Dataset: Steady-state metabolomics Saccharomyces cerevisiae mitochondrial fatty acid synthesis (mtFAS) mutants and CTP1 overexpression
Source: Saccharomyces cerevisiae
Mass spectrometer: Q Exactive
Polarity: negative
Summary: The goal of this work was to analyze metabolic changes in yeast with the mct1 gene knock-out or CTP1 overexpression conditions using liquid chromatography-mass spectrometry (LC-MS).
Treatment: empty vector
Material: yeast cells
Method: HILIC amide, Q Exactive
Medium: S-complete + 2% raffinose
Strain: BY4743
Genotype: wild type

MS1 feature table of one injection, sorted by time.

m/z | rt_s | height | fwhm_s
119.051 | 474 | 1.4e7 | 1
163.040 | 474 | 1.2e7 | 3
107.051 | 474 | 3.0e6 | 1
360.130 | 474 | 8.0e6 | 8
278.981 | 474 | 3.9e6 | 4
366.109 | 475 | 1.2e7 | 5
265.044 | 475 | 9.4e6 | 3
111.020 | 475 | 9.1e6 | 8
71.014 | 475 | 5.8e6 | 2
164.072 | 475 | 2.8e6 | 2
287.052 | 475 | 3.3e6 | 7
180.073 | 475 | 3.1e6 | 2
119.051 | 476 | 1.2e7 | 1
113.025 | 476 | 6.2e6 | 1
180.071 | 476 | 1.9e7 | 1
89.025 | 476 | 1.2e7 | 1
201.026 | 478 | 5.5e6 | 2
217.003 | 478 | 5.1e6 | 3
106.041 | 478 | 3.2e6 | 1
98.025 | 478 | 2.8e6 | 1
148.044 | 478 | 2.8e6 | 3
163.040 | 478 | 1.7e7 | 3
179.056 | 478 | 1.5e7 | 3
265.044 | 478 | 1.3e7 | 3
366.109 | 478 | 1.1e7 | 2
116.929 | 478 | 1.0e7 | 3
187.072 | 478 | 1.0e7 | 3
89.025 | 478 | 1.0e7 | 2
217.991 | 478 | 5.1e6 | 3
279.992 | 478 | 5.0e6 | 3
71.014 | 478 | 4.6e6 | 3
113.025 | 478 | 4.5e6 | 2
434.167 | 478 | 4.1e6 | 3
161.046 | 478 | 3.8e6 | 3
208.061 | 478 | 3.6e6 | 3
196.062 | 479 | 1.0e7 | 1
116.074 | 480 | 8.5e6 | 2
113.025 | 480 | 4.5e6 | 2
93.035 | 480 | 4.0e6 | 4
101.025 | 480 | 3.6e6 | 1
106.041 | 480 | 7.2e6 | 2
366.109 | 481 | 1.3e7 | 1
119.050 | 481 | 4.7e6 | 4
196.062 | 481 | 8.7e6 | 1
163.040 | 482 | 1.7e7 | 4
267.146 | 482 | 1.5e7 | 3
116.929 | 482 | 1.1e7 | 3
384.126 | 482 | 3.6e6 | 4
208.061 | 482 | 3.1e6 | 4
215.033 | 482 | 8.2e6 | 2
249.981 | 482 | 7.7e6 | 2
135.030 | 482 | 5.5e6 | 2
217.991 | 482 | 5.0e6 | 3
278.981 | 482 | 4.3e6 | 2
113.025 | 482 | 4.2e6 | 2
191.050 | 482 | 3.9e6 | 2
194.906 | 482 | 2.8e6 | 2
196.073 | 482 | 1.7e7 | 3
164.072 | 483 | 3.3e6 | 4
758.047 | 483 | 2.9e6 | 1
101.025 | 484 | 3.2e6 | 1
113.025 | 484 | 2.8e6 | 2
163.040 | 485 | 9.8e6 | 3
116.929 | 485 | 9.8e6 | 4
128.036 | 485 | 9.7e6 | 4
367.105 | 485 | 7.0e6 | 4
111.020 | 485 | 3.1e6 | 3
154.062 | 485 | 3.0e6 | 4
119.050 | 485 | 2.8e6 | 3
399.098 | 486 | 1.2e7 | 3
383.122 | 486 | 4.6e6 | 3
144.067 | 486 | 4.1e6 | 4
305.045 | 486 | 3.8e6 | 5
106.041 | 486 | 3.2e6 | 1
192.034 | 486 | 3.0e6 | 4
728.152 | 486 | 3.0e6 | 2
339.069 | 487 | 2.9e6 | 5
233.078 | 487 | 2.9e6 | 4
295.998 | 487 | 4.5e6 | 3
135.030 | 487 | 7.3e6 | 6
180.073 | 487 | 4.0e6 | 7
115.040 | 488 | 3.9e6 | 6
116.074 | 488 | 1.2e7 | 5
134.895 | 489 | 1.3e7 | 2
136.892 | 489 | 4.1e6 | 4
106.041 | 490 | 7.1e6 | 1
109.041 | 490 | 3.9e6 | 1
219.099 | 491 | 4.3e6 | 2
241.012 | 491 | 3.5e6 | 4
129.050 | 491 | 3.1e6 | 2
106.041 | 494 | 3.7e6 | 1
369.121 | 495 | 4.5e6 | 3
129.050 | 495 | 4.1e6 | 2
135.030 | 495 | 4.1e6 | 2
106.041 | 496 | 6.3e6 | 1
109.041 | 496 | 2.8e6 | 1
85.004 | 496 | 2.9e6 | 20
106.041 | 497 | 5.4e6 | 2
134.895 | 498 | 9.4e6 | 3
116.929 | 498 | 6.0e6 | 4
253.131 | 498 | 5.2e6 | 7
173.093 | 498 | 4.1e6 | 6
179.035 | 498 | 3.3e6 | 4
135.045 | 498 | 3.0e6 | 7
115.040 | 498 | 2.9e6 | 3
106.041 | 499 | 1.2e7 | 1
109.041 | 499 | 4.0e6 | 1
83.025 | 499 | 2.9e6 | 1
109.041 | 500 | 7.2e6 | 1
91.030 | 500 | 5.9e6 | 1
83.025 | 500 | 5.1e6 | 1
132.057 | 500 | 4.2e6 | 1
130.041 | 500 | 3.9e6 | 1
134.036 | 500 | 2.9e6 | 1
122.036 | 500 | 2.8e6 | 1
135.030 | 501 | 3.4e6 | 3
217.048 | 501 | 3.9e6 | 5
181.072 | 502 | 1.8e7 | 4
128.036 | 502 | 6.9e6 | 16
106.041 | 502 | 7.0e6 | 1
215.033 | 504 | 5.5e6 | 2
116.929 | 504 | 6.1e6 | 3
89.025 | 504 | 3.4e6 | 4
229.048 | 505 | 2.9e6 | 6
142.051 | 505 | 1.3e7 | 3
251.101 | 505 | 3.3e6 | 6
106.041 | 505 | 1.3e7 | 1
109.041 | 505 | 4.7e6 | 1
98.025 | 505 | 3.1e6 | 2
83.025 | 505 | 2.9e6 | 1
116.929 | 506 | 2.8e6 | 2
215.033 | 507 | 4.6e6 | 6
179.056 | 507 | 4.9e6 | 4
334.070 | 511 | 5.3e6 | 6
134.895 | 512 | 6.0e6 | 7
106.041 | 512 | 4.7e6 | 2
278.981 | 514 | 3.1e6 | 11
106.041 | 515 | 4.2e6 | 2
205.083 | 516 | 4.7e6 | 3
101.025 | 517 | 3.6e6 | 4
161.046 | 517 | 3.5e6 | 6
367.105 | 518 | 1.0e7 | 6
174.077 | 518 | 4.4e6 | 5
106.041 | 519 | 4.1e6 | 4
85.004 | 523 | 3.0e6 | 5
106.041 | 527 | 3.8e6 | 1
161.046 | 529 | 4.3e6 | 7
106.041 | 530 | 4.3e6 | 1
85.004 | 532 | 3.1e6 | 12
106.041 | 536 | 4.7e6 | 4
117.020 | 537 | 9.0e6 | 2
255.110 | 537 | 3.4e6 | 5
106.041 | 542 | 5.2e6 | 2
73.029 | 544 | 9.1e6 | 3
73.029 | 546 | 1.1e7 | 1
99.009 | 546 | 3.1e6 | 4
73.029 | 547 | 9.8e6 | 4
106.041 | 548 | 8.6e6 | 1
134.895 | 549 | 3.4e6 | 3
106.041 | 552 | 8.6e6 | 1
109.041 | 552 | 3.6e6 | 1
106.041 | 553 | 6.7e6 | 1
73.030 | 554 | 9.5e6 | 1
106.041 | 557 | 7.1e6 | 1
99.009 | 559 | 3.2e6 | 3
73.029 | 559 | 1.1e7 | 2
106.041 | 560 | 4.8e6 | 1
109.041 | 560 | 3.1e6 | 1
99.009 | 564 | 3.4e6 | 1
106.041 | 564 | 8.8e6 | 1
73.029 | 566 | 1.0e7 | 2
175.061 | 566 | 8.7e6 | 4
116.929 | 566 | 3.7e6 | 5
586.096 | 566 | 6.7e6 | 5
188.057 | 566 | 5.0e6 | 2
106.041 | 567 | 7.6e6 | 1
109.041 | 567 | 2.9e6 | 1
106.041 | 569 | 7.8e6 | 1
586.096 | 569 | 6.9e6 | 2
73.029 | 569 | 1.4e7 | 5
99.009 | 570 | 3.6e6 | 5
73.029 | 570 | 1.1e7 | 2
586.096 | 573 | 7.2e6 | 3
116.929 | 573 | 4.6e6 | 5
175.061 | 575 | 1.9e7 | 2
88.041 | 576 | 1.9e7 | 2
188.057 | 576 | 1.1e7 | 2
128.036 | 578 | 5.9e6 | 5
486.158 | 578 | 5.3e6 | 4
195.051 | 578 | 4.8e6 | 6
116.929 | 578 | 4.6e6 | 4
106.041 | 579 | 9.1e6 | 1
109.041 | 579 | 3.6e6 | 1
98.025 | 579 | 2.9e6 | 2
188.057 | 580 | 1.7e7 | 4
106.041 | 581 | 1.2e7 | 1
106.041 | 582 | 1.0e7 | 2
109.041 | 582 | 3.9e6 | 2
83.025 | 582 | 2.8e6 | 1
99.009 | 582 | 2.8e6 | 7
